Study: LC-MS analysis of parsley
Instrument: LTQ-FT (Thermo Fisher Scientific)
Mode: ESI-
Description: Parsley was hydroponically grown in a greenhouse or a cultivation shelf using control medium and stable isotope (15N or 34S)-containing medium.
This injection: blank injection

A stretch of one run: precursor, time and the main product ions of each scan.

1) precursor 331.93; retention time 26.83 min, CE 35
285.90 100
288.15 9
303.90 7
240.06 5
269.06 4
171.11 3
270.04 2
257.56 2

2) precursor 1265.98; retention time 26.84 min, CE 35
1106.19 100
1103.02 48
824.09 29
1005.84 19

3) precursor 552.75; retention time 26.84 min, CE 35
506.90 100
536.08 93
509.28 75
536.94 71
534.10 57
529.87 54
543.30 37
460.13 33

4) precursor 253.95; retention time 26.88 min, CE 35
208.06 100
235.95 60
217.90 53
207.23 47
216.00 9
210.15 8
224.42 4
153.10 4
209.19 3
168.86 2

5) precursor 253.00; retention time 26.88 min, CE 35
207.00 100

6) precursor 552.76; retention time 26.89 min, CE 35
543.31 100
462.86 59
450.85 51
520.47 49
535.38 44
545.82 42
465.16 32
519.53 27
512.02 25
546.49 15
548.19 14

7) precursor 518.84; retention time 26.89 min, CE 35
482.99 100
495.48 76
451.02 69
497.44 65
428.29 62
369.58 61
473.30 48
477.00 33
491.71 33
162.83 24
242.75 21
480.28 15

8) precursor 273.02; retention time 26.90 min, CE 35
227.10 100
258.04 7
229.06 5
180.91 4
237.01 3
255.06 3

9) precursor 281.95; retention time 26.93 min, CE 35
235.90 100
238.10 6
245.86 5
263.97 3

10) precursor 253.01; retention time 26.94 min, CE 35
207.02 100
209.05 3

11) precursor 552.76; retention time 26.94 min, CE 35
534.95 100
543.41 64
534.30 52
506.92 38
524.10 19
552.95 18
530.50 15
488.99 14
538.84 10
491.40 9

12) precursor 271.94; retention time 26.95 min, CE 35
256.95 100
225.94 35
235.97 23
253.99 22
255.07 9
272.11 2
234.15 2

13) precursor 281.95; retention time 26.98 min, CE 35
235.98 100
245.88 4
237.92 3
264.07 3

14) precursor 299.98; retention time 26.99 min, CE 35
254.11 100
253.12 13
281.88 8
256.01 7
263.86 4
255.37 4
262.03 4
201.86 4
256.95 3
207.23 3
284.11 3
281.15 3
284.87 3
283.32 2

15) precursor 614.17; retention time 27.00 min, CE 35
595.82 100
568.00 97
577.82 69
546.24 50
583.25 33
301.24 33
598.83 31
568.88 21
525.86 16

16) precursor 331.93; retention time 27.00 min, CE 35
285.91 100
239.92 9
313.68 8
270.31 5
303.79 4
161.89 3
288.12 3
184.98 2

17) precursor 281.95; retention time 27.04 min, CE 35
235.94 100
237.99 3

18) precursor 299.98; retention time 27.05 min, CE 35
254.01 100
253.07 16
256.10 7
281.12 6
282.16 5
258.02 3
264.00 3
284.12 3
231.96 2
254.80 2

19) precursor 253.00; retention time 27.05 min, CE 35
207.02 100
209.06 4

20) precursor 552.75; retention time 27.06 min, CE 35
543.26 100
508.11 45
253.06 35
534.55 30
267.71 30
507.01 20
346.88 17
479.03 16
529.77 12

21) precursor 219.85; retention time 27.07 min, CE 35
201.68 100
204.87 23
175.89 6
178.20 3
183.89 3
175.06 3
145.92 2
191.03 2
129.77 2

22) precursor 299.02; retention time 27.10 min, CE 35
253.07 100
281.13 2

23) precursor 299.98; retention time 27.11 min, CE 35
254.13 100
253.13 16
255.70 14
263.75 11
205.00 7
282.12 7
207.08 3
271.44 3
261.89 2
212.06 2

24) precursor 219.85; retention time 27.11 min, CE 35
201.91 100
204.91 18
215.18 15
201.15 13
183.95 9
173.28 7
203.25 6
175.96 6
219.75 6
181.89 5
146.06 4
129.56 3
191.04 3
174.11 3

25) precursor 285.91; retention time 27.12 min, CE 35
239.97 100
241.92 11
265.01 5
241.05 4
197.90 3
267.88 3
270.05 3
269.09 3
226.16 2
271.12 2
267.20 2
143.22 2
249.94 2

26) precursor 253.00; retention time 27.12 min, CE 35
207.00 100

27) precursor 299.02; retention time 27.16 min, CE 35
252.99 100

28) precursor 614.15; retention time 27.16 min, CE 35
585.89 100
567.71 81
590.90 72
576.28 68
595.99 62
553.06 56
592.16 43
586.54 41
613.96 18

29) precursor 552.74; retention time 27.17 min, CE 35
507.09 100
506.23 69
488.99 67
510.87 40
509.24 28
478.87 14
495.74 13
424.88 8

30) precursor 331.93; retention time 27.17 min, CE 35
285.99 100
240.06 15
314.04 10
283.94 9
304.17 3
313.27 3
288.18 3
323.99 3
311.12 2

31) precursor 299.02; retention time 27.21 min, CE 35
252.99 100
206.93 3
281.03 2

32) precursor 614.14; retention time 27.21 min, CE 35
597.08 100
595.83 83
567.76 77
568.43 68
529.86 19
523.82 13
499.05 11

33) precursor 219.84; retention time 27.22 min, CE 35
201.83 100
204.94 34
201.02 23
219.92 23
184.09 10
173.94 8
132.03 8
172.91 7
176.12 6
181.84 4
148.05 2

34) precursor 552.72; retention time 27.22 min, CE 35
533.91 100
323.87 98
531.65 84
508.86 82
506.77 54
440.79 53
535.53 48
404.18 43
517.22 43
456.31 36
524.86 27

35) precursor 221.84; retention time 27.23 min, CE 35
203.88 100
178.04 28
186.06 21
149.90 18
206.99 18
176.90 12
153.18 9
221.91 8
135.20 5
158.80 5
175.08 4
194.36 4
176.08 4

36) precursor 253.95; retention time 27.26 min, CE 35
208.03 100
217.86 41
236.00 38
207.00 32
215.92 7
209.15 3
127.83 2

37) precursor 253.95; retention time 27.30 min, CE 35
208.12 100
235.92 79
217.94 68
207.16 45
209.13 20
119.96 9
209.92 6
184.94 6
168.15 6
245.02 5
216.07 3
239.08 3
180.03 3
193.80 2

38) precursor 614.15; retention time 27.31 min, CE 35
600.37 100
577.97 82
544.84 71
614.36 56
606.32 50
567.73 50
549.75 33
524.55 27
591.46 24
486.10 22
595.42 16
523.93 14
553.10 10

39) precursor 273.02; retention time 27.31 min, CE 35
226.99 100
258.10 4
256.27 4
229.07 3
180.94 2
237.09 2

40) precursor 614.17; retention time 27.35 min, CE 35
567.75 100
568.57 36
501.97 32
552.88 31
495.20 21
587.97 19
605.57 17
546.08 14

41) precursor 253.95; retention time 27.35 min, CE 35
208.10 100
235.99 61
207.09 59
217.97 52
226.30 14
215.93 11
209.83 8
239.27 5
224.95 5
224.14 4
148.97 3
104.77 3
216.96 3
250.07 3

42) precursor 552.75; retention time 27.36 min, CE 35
552.73 100
534.85 91
543.46 90
530.56 87
533.59 36
420.45 30
436.03 27
542.48 21
505.00 20
508.71 9

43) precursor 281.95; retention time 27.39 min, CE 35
235.96 100
246.07 5
263.87 3

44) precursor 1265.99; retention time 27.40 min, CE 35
1106.07 100
1265.94 29
1005.90 24

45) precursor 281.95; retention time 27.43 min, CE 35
235.89 100
264.04 7
245.97 5
237.93 4

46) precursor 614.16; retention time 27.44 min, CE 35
586.61 100
614.24 73
563.27 64
569.88 61
571.82 45
552.93 38
587.52 37
598.22 34
595.51 25
523.98 24
500.22 20
582.71 19
551.63 15
591.82 14

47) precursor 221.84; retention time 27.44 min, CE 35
203.82 100
177.86 72
206.96 25
222.03 13
194.26 12
148.84 11
184.02 8
152.95 7
180.17 6
173.98 5
149.81 4
205.04 4
137.09 2

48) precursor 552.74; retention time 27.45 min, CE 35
428.84 100
535.14 88
507.70 37
504.91 33
499.28 32
510.37 29
225.95 27
509.28 23
508.67 22
491.04 17
506.86 13
420.48 12

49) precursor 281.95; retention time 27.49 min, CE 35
235.99 100
245.86 6
238.06 3
263.82 2

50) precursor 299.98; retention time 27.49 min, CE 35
254.09 100
253.02 41
282.11 18
255.96 8
261.74 7
272.26 6
264.07 5
231.19 5
200.92 4
257.09 4
237.24 4
207.94 3
207.14 2

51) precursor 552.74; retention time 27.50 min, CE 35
506.69 100
534.70 74
478.87 46
413.31 36
508.93 25
391.27 23
524.46 20
537.30 14
516.41 14
465.04 10

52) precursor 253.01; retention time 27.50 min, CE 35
206.99 100
209.02 4

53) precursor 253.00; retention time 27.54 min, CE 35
207.04 100
208.94 5

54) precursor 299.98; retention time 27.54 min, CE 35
254.14 100
253.02 15
282.26 11
255.76 10
263.79 7
217.97 4
208.07 3
201.06 3
194.27 2

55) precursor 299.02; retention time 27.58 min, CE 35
253.04 100
255.04 3
206.96 2

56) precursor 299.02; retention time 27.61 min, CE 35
253.07 100
207.06 3
280.99 2
254.99 2

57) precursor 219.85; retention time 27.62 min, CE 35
201.87 100
204.91 23
175.04 16
201.25 16
172.81 10
173.84 8
175.91 7
219.96 6
145.83 3
192.08 3

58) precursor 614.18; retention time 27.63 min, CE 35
591.55 100
582.84 97
595.13 96
471.06 82
500.99 56
279.10 49
555.87 46
596.83 45
542.78 42
552.02 37
493.41 25
567.99 25
569.05 25
605.91 23

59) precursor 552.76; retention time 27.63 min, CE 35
534.87 100
416.73 75
531.67 58
508.68 36
507.19 26
539.99 22
395.39 21
334.27 17
477.46 15
192.99 14
479.03 13
516.60 13

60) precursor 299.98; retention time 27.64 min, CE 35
254.12 100
253.15 30
256.12 12
232.11 11
277.00 10
211.98 8
285.03 7
281.96 7
270.94 6
241.92 6
237.46 4
271.93 3
129.25 3
243.89 3

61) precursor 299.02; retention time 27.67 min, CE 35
253.02 100

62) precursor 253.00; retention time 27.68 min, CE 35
206.99 100
209.05 3

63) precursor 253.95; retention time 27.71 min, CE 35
208.11 100
217.90 44
235.96 36
207.18 21
209.20 5
237.88 3
226.20 3
215.97 3
210.09 3
155.41 2

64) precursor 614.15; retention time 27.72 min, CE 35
569.13 100
569.97 53
568.10 28
595.90 26
546.68 26
598.97 24
597.72 24
612.54 19

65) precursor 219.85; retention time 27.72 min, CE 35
201.93 100
201.18 29
204.93 21
183.87 7
175.97 6
203.10 4
192.02 4
149.23 3
220.02 3
129.94 3
126.00 2

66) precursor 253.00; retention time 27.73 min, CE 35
207.00 100
209.11 4

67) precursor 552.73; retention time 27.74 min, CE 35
534.91 100
536.80 86
506.73 82
422.16 59
550.62 47
468.71 34
482.92 26
461.82 25
530.83 18
516.40 18
478.81 16
460.11 11

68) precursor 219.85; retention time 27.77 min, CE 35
201.94 100
204.94 27
201.21 17
219.91 11
175.08 11
176.01 10
192.03 7
203.23 6
183.96 6
74.90 4
181.98 2
176.81 2

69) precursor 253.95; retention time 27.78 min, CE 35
208.08 100
207.11 41
217.86 35
236.09 34
215.95 17
209.79 14
235.48 5
239.17 3
238.14 3

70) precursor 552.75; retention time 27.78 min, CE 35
543.85 100
508.69 50
517.80 50
552.98 37
464.80 36
534.53 20
406.74 16
506.25 14
537.87 13
538.83 12
484.61 7
426.15 4
446.27 4
479.05 3

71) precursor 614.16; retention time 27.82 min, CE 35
567.90 100
595.72 91
568.78 68
569.75 53
614.49 22
613.84 22
541.77 20
585.30 17
549.94 16

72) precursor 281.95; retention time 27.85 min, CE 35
235.92 100
263.96 4
238.11 4
245.91 2

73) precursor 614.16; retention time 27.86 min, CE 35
567.97 100
545.64 94
590.25 89
467.98 89
592.30 88
496.65 74
551.88 53
604.82 34
255.28 29
539.91 23
598.93 16

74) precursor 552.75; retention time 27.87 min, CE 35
552.46 100
516.56 61
535.16 52
461.94 29
506.99 27
295.14 22
508.13 20
381.37 18
517.19 12
485.17 10
506.09 10
402.35 10
533.85 10
379.06 9

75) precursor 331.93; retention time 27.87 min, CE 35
285.94 100
240.08 15
314.00 10
293.35 6
270.78 6
313.39 3
235.90 2

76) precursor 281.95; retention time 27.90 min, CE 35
235.93 100
245.86 6
263.98 5
237.76 5
254.10 2

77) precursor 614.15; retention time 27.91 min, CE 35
604.74 100
588.21 71
605.80 70
595.88 67
332.24 54
613.82 38
399.46 36
587.36 36
312.25 23
570.43 23
568.51 22
522.28 20
305.24 9

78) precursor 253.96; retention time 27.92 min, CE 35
208.12 100
217.82 45
236.00 44
207.27 24
215.90 11
209.81 7
210.67 7
164.11 5
122.05 4
225.80 4
138.02 3
249.97 2
234.14 2

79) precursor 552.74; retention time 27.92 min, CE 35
506.78 100
543.50 89
530.32 82
535.19 77
518.09 60
457.47 55
333.92 37
544.87 33
484.78 22
312.17 15
511.25 15
269.17 7

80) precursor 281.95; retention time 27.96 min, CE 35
236.00 100
245.96 4
237.97 3
263.95 3
187.90 3

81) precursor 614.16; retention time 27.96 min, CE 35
343.58 100
568.95 27
605.55 27
596.86 25
546.11 23
595.73 19
569.87 17
591.38 15
231.18 12
540.94 10

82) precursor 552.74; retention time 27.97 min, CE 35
507.15 100
534.36 61
462.96 55
528.42 47
508.97 39
532.35 30
503.02 28
343.22 19
535.18 16
537.86 14
477.04 9

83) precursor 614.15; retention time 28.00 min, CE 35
569.02 100
596.02 60
581.88 27
570.73 24
507.78 17
568.13 7
575.98 6

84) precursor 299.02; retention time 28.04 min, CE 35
253.11 100
254.83 2

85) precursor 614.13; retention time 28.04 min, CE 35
595.78 100
601.22 68
567.67 39
607.28 38
598.94 38
559.90 29
577.76 23
569.92 11
570.72 11
568.99 11
544.88 10
530.81 4

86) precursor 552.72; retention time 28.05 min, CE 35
530.52 100
455.63 84
534.50 55
508.04 54
416.98 38
506.80 34
203.95 31
490.06 30
509.09 25
514.60 15

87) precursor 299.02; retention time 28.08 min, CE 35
253.12 100
281.12 2
207.17 2

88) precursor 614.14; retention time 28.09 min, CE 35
604.86 100
596.62 93
596.01 81
551.66 57
354.41 36
376.18 33
360.89 24
567.83 22
524.24 14
542.77 13

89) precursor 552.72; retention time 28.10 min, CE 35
535.04 100
481.23 55
297.06 44
498.86 38
506.66 18

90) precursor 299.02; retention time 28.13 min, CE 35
253.02 100
281.02 3

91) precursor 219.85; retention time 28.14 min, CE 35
201.85 100
204.89 20
219.72 19
200.92 9
174.94 7
175.92 6
203.02 4
190.08 3
192.99 3
181.99 2
